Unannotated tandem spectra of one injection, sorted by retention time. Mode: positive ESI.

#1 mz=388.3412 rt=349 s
# DOMINANT, over 50%
388.340 / 386.322
# MAJOR, 15 to 50%
279.180 / 270.248 / 269.248 / 255.268
# MINOR, 4 to 15%
386.204 / 385.375 / 382.454 / 374.287 / 371.198 / 369.398 / 360.339 / 358.140 / 351.201 / 349.174 / 347.150 / 328.176 / 320.770 / 320.065 / 302.155 / 297.300 / 270.307 / 269.283 / 267.237 / 149.028 / 129.079 / 112.096

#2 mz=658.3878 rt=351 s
# DOMINANT, over 50%
658.385 / 331.284 / 227.198
# MAJOR, 15 to 50%
656.414 / 656.348 / 655.910 / 655.369 / 647.377 / 644.696 / 637.330 / 636.029 / 635.266 / 624.349 / 623.340 / 623.027 / 622.694 / 615.371 / 597.412 / 597.071 / 577.310 / 533.767 / 511.283 / 483.279 / 422.301 / 261.101 / 247.015 / 245.145 / 192.866

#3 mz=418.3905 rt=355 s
# DOMINANT, over 50%
418.387
# MINOR, 4 to 15%
416.242 / 410.086 / 393.216 / 351.121 / 312.324 / 307.199 / 294.132 / 290.871 / 212.101 / 190.179 / 102.087
# TRACE, up to 4%
416.356 / 414.190 / 403.351 / 357.185 / 357.141 / 327.276 / 317.128 / 314.899 / 313.323 / 305.217 / 286.718 / 275.161 / 221.112 / 190.137 / 174.113 / 107.920

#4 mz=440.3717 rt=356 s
# DOMINANT, over 50%
440.369 / 358.148 / 357.146
# MAJOR, 15 to 50%
438.232 / 425.341 / 416.185 / 411.183 / 410.158 / 401.862 / 398.174 / 392.155 / 382.256 / 380.891 / 377.180 / 373.126 / 357.741 / 330.998 / 329.176 / 297.304 / 295.235 / 294.084 / 293.218 / 265.771 / 235.129 / 225.149 / 206.049 / 193.057 / 160.023

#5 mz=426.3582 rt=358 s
# DOMINANT, over 50%
426.358 / 424.340
# MAJOR, 15 to 50%
424.309 / 424.226 / 423.071 / 422.228 / 417.888 / 407.258 / 386.196 / 384.204 / 381.195 / 380.806 / 365.279 / 353.205 / 339.264 / 335.186 / 308.291 / 307.260 / 306.282 / 297.160 / 284.243 / 228.954 / 173.083 / 171.857 / 149.128 / 133.062 / 101.103 / 97.060

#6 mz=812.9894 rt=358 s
# DOMINANT, over 50%
811.004 / 810.958 / 810.473 / 809.987 / 809.947 / 747.444 / 670.394 / 660.859 / 658.365 / 651.297 / 640.741 / 591.914 / 589.336 / 508.793 / 479.293 / 339.246 / 228.202 / 227.192 / 177.130
# MAJOR, 15 to 50%
746.938 / 615.397 / 475.259 / 456.944 / 331.172 / 291.061 / 281.142 / 185.108 / 137.051

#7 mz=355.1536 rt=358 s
# DOMINANT, over 50%
355.151 / 313.181
# MAJOR, 15 to 50%
331.189
# MINOR, 4 to 15%
353.187 / 339.125 / 331.313 / 315.164 / 314.292 / 314.184 / 313.252 / 313.016 / 309.677 / 296.341 / 296.296 / 295.276 / 290.759 / 284.311 / 244.044 / 214.062 / 170.197 / 162.862 / 159.002 / 147.168 / 141.121 / 133.099 / 123.080 / 99.058 / 79.968

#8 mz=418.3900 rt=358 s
# DOMINANT, over 50%
418.387
# MAJOR, 15 to 50%
408.258 / 312.319
# MINOR, 4 to 15%
406.142 / 401.228 / 399.233 / 390.333 / 379.134 / 369.215 / 367.130 / 361.239 / 359.151 / 357.147 / 356.332 / 356.260 / 312.830 / 312.668 / 296.313 / 291.197 / 278.113 / 268.297 / 146.110 / 132.102 / 109.064 / 106.854 / 102.054 / 94.904
# TRACE, up to 4%
312.981

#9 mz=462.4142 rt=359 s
# DOMINANT, over 50%
462.417
# MINOR, 4 to 15%
460.764 / 460.230 / 459.314 / 454.871 / 441.194 / 427.203 / 401.276 / 400.375 / 378.124 / 367.183 / 355.157 / 343.323 / 328.242 / 325.127 / 273.911 / 269.297 / 268.298 / 261.101 / 167.003 / 151.108 / 137.089 / 136.919 / 132.100 / 119.079 / 104.088 / 99.036 / 98.985

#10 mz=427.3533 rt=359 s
# DOMINANT, over 50%
427.353
# MAJOR, 15 to 50%
425.506 / 425.343 / 425.284 / 424.343 / 410.175 / 358.148 / 349.136 / 309.305 / 308.294 / 245.068 / 192.875 / 175.181 / 118.091
# MINOR, 4 to 15%
425.190 / 423.157 / 405.914 / 362.178 / 361.213 / 341.195 / 308.078 / 307.263 / 297.912 / 241.161 / 163.111 / 140.890 / 137.096 / 84.888

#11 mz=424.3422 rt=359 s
# DOMINANT, over 50%
424.342
# MAJOR, 15 to 50%
361.951 / 355.153 / 344.179 / 335.164 / 308.293 / 182.096
# MINOR, 4 to 15%
422.269 / 406.760 / 402.209 / 400.117 / 385.184 / 368.664 / 366.326 / 357.142 / 351.166 / 339.154 / 337.164 / 335.265 / 323.235 / 309.292 / 308.368 / 302.148 / 297.359 / 271.201 / 186.095 / 161.132 / 115.034

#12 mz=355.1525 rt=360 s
# DOMINANT, over 50%
355.151 / 313.181
# MAJOR, 15 to 50%
353.279 / 338.343 / 331.299 / 269.246
# MINOR, 4 to 15%
353.206 / 335.230 / 333.189 / 332.307 / 332.194 / 331.190 / 325.195 / 315.178 / 314.184 / 313.287 / 296.297 / 295.221 / 286.021 / 262.141 / 254.265 / 205.122 / 190.228 / 181.048 / 142.934 / 105.065 / 98.999 / 91.052

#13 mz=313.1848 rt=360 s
# DOMINANT, over 50%
313.182 / 311.188 / 311.149 / 306.268 / 303.152 / 296.293 / 295.164 / 278.695 / 246.187 / 225.221 / 225.107 / 207.088 / 196.820 / 162.094 / 157.081 / 149.048 / 133.094 / 129.067 / 123.003 / 119.086
# MAJOR, 15 to 50%
298.300 / 183.110
# MINOR, 4 to 15%
289.160

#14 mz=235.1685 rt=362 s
# DOMINANT, over 50%
235.168 / 207.113 / 174.981 / 170.020
# MAJOR, 15 to 50%
233.235 / 219.216 / 219.019 / 192.999 / 142.011

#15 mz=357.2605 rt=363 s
# DOMINANT, over 50%
357.260
# MAJOR, 15 to 50%
338.338 / 314.179 / 269.247
# MINOR, 4 to 15%
355.360 / 355.158 / 354.676 / 342.151 / 340.346 / 333.196 / 328.880 / 325.141 / 321.298 / 299.187 / 296.310 / 296.289 / 287.048 / 285.274 / 283.167 / 270.241 / 265.035 / 218.210 / 183.115 / 173.090 / 169.110 / 109.097 / 107.063 / 98.953

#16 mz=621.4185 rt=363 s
# DOMINANT, over 50%
621.413
# MAJOR, 15 to 50%
617.689 / 577.033 / 510.181 / 473.140 / 394.096 / 383.958 / 324.893 / 308.232 / 296.327 / 194.229 / 149.130 / 135.000
# MINOR, 4 to 15%
619.346 / 606.420 / 593.381 / 577.339 / 562.318 / 550.186 / 519.279 / 505.284 / 471.163 / 420.945 / 378.336 / 348.159 / 267.155 / 222.155 / 210.146

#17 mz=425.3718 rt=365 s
# DOMINANT, over 50%
365.130 / 322.308 / 307.257
# MAJOR, 15 to 50%
425.370 / 423.362 / 423.313 / 423.227 / 422.363 / 417.222 / 405.276 / 393.935 / 366.152 / 364.420 / 358.182 / 357.149 / 339.152 / 319.201 / 309.310 / 308.299 / 293.211 / 283.167 / 229.209 / 208.962 / 177.109 / 164.977 / 151.147 / 113.015 / 109.108

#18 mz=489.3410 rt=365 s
# DOMINANT, over 50%
489.338
# MAJOR, 15 to 50%
487.341 / 469.329 / 449.133 / 447.196 / 421.162 / 409.220 / 392.238 / 383.000 / 365.144 / 332.684 / 308.987 / 305.078 / 240.989 / 240.960 / 226.969 / 213.140 / 201.019 / 191.138 / 180.005 / 165.069 / 132.095 / 91.052
# MINOR, 4 to 15%
316.253 / 273.207 / 273.003 / 239.976 / 209.964

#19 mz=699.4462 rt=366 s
# DOMINANT, over 50%
699.445
# MAJOR, 15 to 50%
696.457 / 696.405 / 690.928 / 680.386 / 677.415 / 613.311 / 563.259 / 553.094 / 520.114 / 511.332 / 471.198 / 453.225 / 433.350 / 425.133 / 421.235 / 400.181 / 399.206 / 392.100 / 389.182 / 335.161 / 329.115 / 310.188 / 307.115 / 294.207 / 266.168 / 251.202 / 245.118

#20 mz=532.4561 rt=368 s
# DOMINANT, over 50%
532.449 / 529.802 / 417.258 / 338.335 / 201.061
# MAJOR, 15 to 50%
530.325 / 513.328 / 508.223 / 486.245 / 473.200 / 472.183 / 462.213 / 451.760 / 418.218 / 402.668 / 391.222 / 369.153 / 367.209 / 353.213 / 347.261 / 339.352 / 323.220 / 293.235 / 238.148 / 231.131 / 225.107 / 208.146 / 109.056

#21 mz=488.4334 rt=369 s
# DOMINANT, over 50%
488.431
# MAJOR, 15 to 50%
424.197 / 371.159 / 319.190 / 175.160 / 173.075
# MINOR, 4 to 15%
486.846 / 486.381 / 464.749 / 444.145 / 441.306 / 425.181 / 406.171 / 402.345 / 388.907 / 375.196 / 370.209 / 342.229 / 339.341 / 331.983 / 313.280 / 277.099 / 269.983 / 254.989 / 227.115 / 226.992 / 215.041 / 203.092

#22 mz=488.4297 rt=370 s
# DOMINANT, over 50%
488.430
# MAJOR, 15 to 50%
480.296 / 240.235 / 143.119
# MINOR, 4 to 15%
485.338 / 444.179 / 443.148 / 441.294 / 427.306 / 424.042 / 409.131 / 383.157 / 338.345 / 336.196 / 333.105 / 331.187 / 286.775 / 271.165 / 255.972 / 255.113 / 224.096 / 221.145 / 192.110 / 151.113 / 136.084 / 113.089 / 109.930 / 109.093

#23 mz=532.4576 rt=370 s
# DOMINANT, over 50%
532.456
# MAJOR, 15 to 50%
530.557 / 530.337 / 529.642 / 438.531 / 369.134 / 338.343 / 320.703 / 309.743 / 293.906 / 277.089 / 275.838 / 135.001
# MINOR, 4 to 15%
529.281 / 515.282 / 494.500 / 489.221 / 448.193 / 447.355 / 411.147 / 405.164 / 391.191 / 383.732 / 371.152 / 360.268 / 311.697 / 193.016 / 159.100

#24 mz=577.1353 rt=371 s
# DOMINANT, over 50%
577.138
# MAJOR, 15 to 50%
559.367 / 400.192 / 380.294 / 341.054 / 194.049 / 193.051 / 149.018 / 106.858
# MINOR, 4 to 15%
549.333 / 512.175 / 505.280 / 496.165 / 493.120 / 472.967 / 453.217 / 447.305 / 399.181 / 385.086 / 383.152 / 362.208 / 281.172 / 277.178 / 267.149 / 263.279 / 189.156 / 188.099 / 159.100

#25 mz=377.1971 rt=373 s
# DOMINANT, over 50%
297.237
# MAJOR, 15 to 50%
377.199 / 298.241
# MINOR, 4 to 15%
375.327 / 375.289 / 375.217 / 375.111 / 374.395 / 345.206 / 339.198 / 327.215 / 317.204 / 304.317 / 300.035 / 295.198 / 248.077 / 246.078 / 243.121 / 221.101 / 209.091 / 199.135 / 195.140 / 183.070 / 177.077 / 141.076 / 85.095

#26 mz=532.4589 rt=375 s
# DOMINANT, over 50%
532.457
# MAJOR, 15 to 50%
529.344
# MINOR, 4 to 15%
528.928 / 513.355 / 477.322 / 452.332 / 440.216 / 417.075 / 414.288 / 413.252 / 399.174 / 378.228 / 376.249 / 365.123 / 340.266 / 333.200 / 330.032 / 314.723 / 291.058 / 228.097 / 227.058 / 221.151 / 179.936 / 175.105 / 156.102 / 155.077 / 125.060 / 114.094

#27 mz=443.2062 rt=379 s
# DOMINANT, over 50%
443.202
# MAJOR, 15 to 50%
441.317 / 435.759 / 433.250 / 406.182 / 383.081 / 365.130 / 351.170 / 293.177 / 263.250 / 196.122 / 177.117 / 135.076
# MINOR, 4 to 15%
440.149 / 436.383 / 419.175 / 387.123 / 383.153 / 381.279 / 363.316 / 363.239 / 347.165 / 294.326 / 275.197 / 259.127 / 245.981 / 222.966 / 199.113

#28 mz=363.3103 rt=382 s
# DOMINANT, over 50%
363.305 / 352.435 / 327.200 / 301.872 / 301.685 / 301.277 / 301.208 / 224.269 / 202.013 / 195.117 / 189.080
# MAJOR, 15 to 50%
361.428 / 361.307 / 361.156 / 306.105 / 275.957

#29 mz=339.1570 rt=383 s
# DOMINANT, over 50%
339.154
# MAJOR, 15 to 50%
296.182 / 295.092 / 191.174 / 159.115
# MINOR, 4 to 15%
337.108 / 331.948 / 331.766 / 324.319 / 301.294 / 281.065 / 272.941 / 184.173 / 177.112

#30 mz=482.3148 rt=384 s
# DOMINANT, over 50%
482.315 / 283.260
# MAJOR, 15 to 50%
284.262
# MINOR, 4 to 15%
463.159 / 459.236 / 456.315 / 434.403 / 434.262 / 420.231 / 403.357 / 402.389 / 396.008 / 359.113 / 322.027 / 309.278 / 305.096 / 304.915 / 288.250 / 275.194 / 262.911 / 244.081 / 243.227 / 227.203 / 139.114 / 133.087 / 130.995 / 124.984 / 88.872

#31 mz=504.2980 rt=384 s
# DOMINANT, over 50%
504.294
# MAJOR, 15 to 50%
487.739 / 479.224 / 465.312 / 445.216 / 445.157 / 440.145 / 433.192 / 428.372 / 424.181 / 421.235 / 402.753 / 393.209 / 387.175 / 383.210 / 371.159 / 354.984 / 338.170 / 335.667 / 303.225 / 283.257 / 278.921 / 247.044 / 230.122 / 200.111 / 175.975 / 152.036 / 133.085

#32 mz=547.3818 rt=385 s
# DOMINANT, over 50%
547.383
# MINOR, 4 to 15%
545.349 / 544.959 / 544.641 / 544.312 / 543.976 / 535.296 / 528.375 / 487.235 / 472.443 / 469.231 / 429.823 / 420.182 / 388.229 / 382.194 / 339.697 / 324.872 / 309.166 / 306.206 / 305.151 / 272.201 / 256.233 / 255.230 / 253.133 / 241.133 / 201.117 / 144.068 / 90.982

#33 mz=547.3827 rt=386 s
# DOMINANT, over 50%
547.378
# MAJOR, 15 to 50%
545.353 / 545.327 / 543.971 / 365.146
# MINOR, 4 to 15%
545.463 / 544.985 / 544.652 / 529.954 / 527.319 / 525.479 / 514.312 / 482.991 / 456.468 / 431.289 / 415.269 / 389.257 / 365.180 / 316.221 / 283.787 / 269.238 / 255.231 / 252.943 / 227.124 / 222.164 / 203.052 / 201.937 / 186.965

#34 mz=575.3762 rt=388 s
# DOMINANT, over 50%
575.376 / 573.665 / 301.141
# MAJOR, 15 to 50%
573.840 / 573.708 / 573.370 / 573.327 / 572.920 / 568.684 / 563.972 / 559.990 / 554.677 / 467.318 / 451.739 / 429.245 / 425.190 / 392.380 / 319.187 / 313.851 / 304.074 / 253.862 / 249.002 / 239.079 / 205.074 / 183.029 / 168.108 / 143.815 / 91.049

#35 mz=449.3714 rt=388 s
# DOMINANT, over 50%
449.371
# MINOR, 4 to 15%
447.428 / 447.268 / 446.415 / 446.271 / 430.323 / 419.485 / 419.257 / 404.228 / 392.377 / 391.372 / 390.267 / 387.238 / 383.156 / 369.192 / 367.145 / 365.148 / 346.310 / 341.357 / 337.120 / 324.332 / 299.236 / 297.277 / 283.168 / 276.996 / 253.127 / 222.970 / 209.115

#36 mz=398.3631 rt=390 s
# DOMINANT, over 50%
398.363
# MINOR, 4 to 15%
396.356 / 396.261 / 395.897 / 382.401 / 379.259 / 364.200 / 361.073 / 356.339 / 348.680 / 310.286 / 309.275 / 301.088 / 264.120 / 251.155 / 245.074 / 227.056 / 217.265 / 214.181 / 211.163 / 200.106 / 156.090 / 135.079 / 121.097 / 121.062 / 109.097 / 104.914 / 101.023

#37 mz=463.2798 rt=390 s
# DOMINANT, over 50%
461.414 / 461.316 / 461.245 / 461.086 / 452.286 / 446.296 / 445.241 / 441.955 / 437.224 / 435.669 / 411.688 / 407.335 / 381.110 / 369.215 / 365.150 / 355.082 / 318.171 / 293.198 / 287.184 / 277.692 / 267.039 / 266.957 / 259.810 / 250.147 / 229.823 / 224.941 / 186.128 / 171.065

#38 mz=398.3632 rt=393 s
# DOMINANT, over 50%
398.361
# MAJOR, 15 to 50%
309.277
# MINOR, 4 to 15%
359.008 / 357.148 / 354.231 / 352.690 / 352.391 / 338.715 / 319.148 / 311.315 / 296.307 / 283.258 / 277.099 / 271.142 / 263.127 / 256.214 / 237.179 / 207.099 / 186.223 / 175.806 / 165.092 / 156.092 / 142.090 / 119.082 / 113.975 / 108.083 / 95.111 / 91.052

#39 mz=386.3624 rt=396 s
# DOMINANT, over 50%
386.360
# MAJOR, 15 to 50%
297.276
# MINOR, 4 to 15%
384.673 / 384.334 / 384.302 / 384.180 / 368.389 / 357.204 / 338.382 / 336.222 / 325.975 / 316.374 / 310.760 / 309.163 / 306.976 / 298.281 / 283.258 / 283.078 / 280.955 / 278.014 / 246.294 / 243.162 / 226.085 / 193.041 / 173.825 / 133.081 / 130.079 / 125.053

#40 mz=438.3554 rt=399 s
# DOMINANT, over 50%
438.351
# MAJOR, 15 to 50%
309.280 / 132.099
# MINOR, 4 to 15%
436.291 / 436.246 / 431.247 / 418.869 / 400.347 / 400.188 / 394.041 / 392.920 / 391.222 / 356.283 / 354.227 / 335.251 / 331.176 / 315.200 / 305.200 / 303.343 / 295.160 / 291.241 / 279.233 / 277.013 / 260.063 / 209.048 / 175.888 / 133.076 / 109.058

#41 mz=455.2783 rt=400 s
# DOMINANT, over 50%
455.280 / 453.292
# MAJOR, 15 to 50%
435.307 / 432.757 / 432.257 / 422.343 / 419.228 / 413.272 / 413.175 / 387.257 / 385.176 / 369.230 / 368.122 / 362.716 / 362.220 / 355.656 / 347.002 / 340.229 / 317.178 / 287.140 / 284.217 / 261.098 / 232.127 / 193.152 / 177.109 / 167.093 / 166.088 / 124.076

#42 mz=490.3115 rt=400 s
# DOMINANT, over 50%
487.358
# MAJOR, 15 to 50%
488.429 / 487.407 / 474.812 / 471.259 / 458.801 / 457.319 / 453.797 / 423.382 / 413.175 / 407.174 / 385.153 / 384.376 / 333.196 / 326.204 / 319.148 / 305.245 / 285.133 / 278.097 / 270.978 / 269.274 / 265.169 / 249.150 / 193.157 / 188.093 / 172.050 / 151.037 / 138.123

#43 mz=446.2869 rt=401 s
# DOMINANT, over 50%
444.339 / 443.393 / 443.334 / 285.201 / 269.297
# MAJOR, 15 to 50%
444.750 / 443.249 / 439.273 / 435.291 / 427.294 / 401.252 / 381.300 / 375.235 / 351.193 / 345.240 / 340.365 / 331.991 / 323.654 / 322.337 / 311.286 / 310.289 / 298.338 / 296.327 / 293.170 / 289.129 / 261.925 / 253.146 / 149.125

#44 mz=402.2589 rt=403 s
# DOMINANT, over 50%
402.254
# MAJOR, 15 to 50%
400.401 / 400.311 / 399.305 / 363.330 / 363.194 / 361.126 / 357.753 / 332.024 / 310.304 / 308.181 / 297.284 / 171.112 / 163.053
# MINOR, 4 to 15%
399.362 / 399.194 / 396.891 / 387.155 / 333.948 / 329.140 / 325.277 / 311.866 / 301.139 / 270.238 / 175.028

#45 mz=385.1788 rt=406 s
# DOMINANT, over 50%
385.178
# MAJOR, 15 to 50%
342.217
# MINOR, 4 to 15%
383.303 / 383.265 / 368.395 / 361.236 / 360.151 / 354.665 / 352.010 / 349.196 / 343.102 / 341.212 / 327.229 / 297.283 / 292.053 / 261.806 / 229.774 / 180.013 / 159.017
# TRACE, up to 4%
325.195 / 297.682 / 296.855 / 129.881

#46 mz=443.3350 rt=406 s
# DOMINANT, over 50%
443.333
# MINOR, 4 to 15%
441.281 / 441.214 / 440.274 / 425.333 / 423.296 / 421.243 / 386.180 / 382.174 / 379.770 / 379.161 / 310.273 / 309.279 / 265.240 / 222.146 / 221.995 / 173.125 / 160.204 / 135.113 / 123.122
# TRACE, up to 4%
440.195 / 403.228 / 385.177 / 381.366 / 312.678 / 309.323 / 281.135

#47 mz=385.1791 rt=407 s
# DOMINANT, over 50%
385.177
# MAJOR, 15 to 50%
343.194 / 342.221
# MINOR, 4 to 15%
383.277 / 383.199 / 370.164 / 368.321 / 363.699 / 354.733 / 352.301 / 343.220 / 341.214 / 340.365 / 340.160 / 337.866 / 317.213 / 297.277 / 280.962 / 280.182 / 270.975 / 250.071 / 238.781 / 234.109 / 194.223 / 171.005 / 168.211 / 153.017 / 151.105

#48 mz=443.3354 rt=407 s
# DOMINANT, over 50%
443.333
# MINOR, 4 to 15%
441.344 / 441.267 / 440.776 / 414.203 / 408.721 / 405.220 / 401.316 / 387.163 / 386.803 / 386.185 / 385.170 / 361.164 / 351.196 / 315.751 / 311.329 / 310.315 / 306.039 / 299.195 / 281.259 / 279.200 / 276.844 / 229.196 / 202.911 / 155.094 / 134.083 / 121.097 / 79.947

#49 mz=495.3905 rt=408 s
# DOMINANT, over 50%
327.202 / 133.080
# MAJOR, 15 to 50%
495.392 / 476.197 / 468.011 / 457.200 / 442.231 / 429.308 / 415.289 / 414.689 / 396.958 / 395.331 / 395.220 / 384.193 / 364.325 / 336.054 / 329.198 / 273.168 / 271.257 / 257.251 / 237.153 / 177.108 / 169.192 / 156.929 / 134.083 / 125.091 / 117.088 / 93.923

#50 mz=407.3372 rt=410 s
# DOMINANT, over 50%
407.335
# MAJOR, 15 to 50%
239.148
# MINOR, 4 to 15%
405.199 / 405.172 / 367.198 / 366.188 / 366.154 / 365.191 / 364.697 / 364.307 / 364.188 / 349.174 / 343.976 / 335.693 / 319.830 / 311.153 / 301.279 / 293.187 / 277.205 / 271.148 / 257.243 / 235.960 / 214.172 / 178.117 / 169.200 / 144.089 / 135.000 / 133.081

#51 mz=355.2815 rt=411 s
# DOMINANT, over 50%
355.281
# MAJOR, 15 to 50%
353.173
# MINOR, 4 to 15%
353.351 / 353.250 / 349.769 / 340.352 / 331.339 / 331.305 / 324.330 / 313.288 / 310.325 / 302.231 / 297.234 / 296.279 / 291.887 / 289.684 / 270.087 / 187.052 / 143.028 / 141.161 / 139.076 / 113.085 / 84.045
# TRACE, up to 4%
258.720

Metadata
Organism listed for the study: Homo sapiens
MS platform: maXis
Study: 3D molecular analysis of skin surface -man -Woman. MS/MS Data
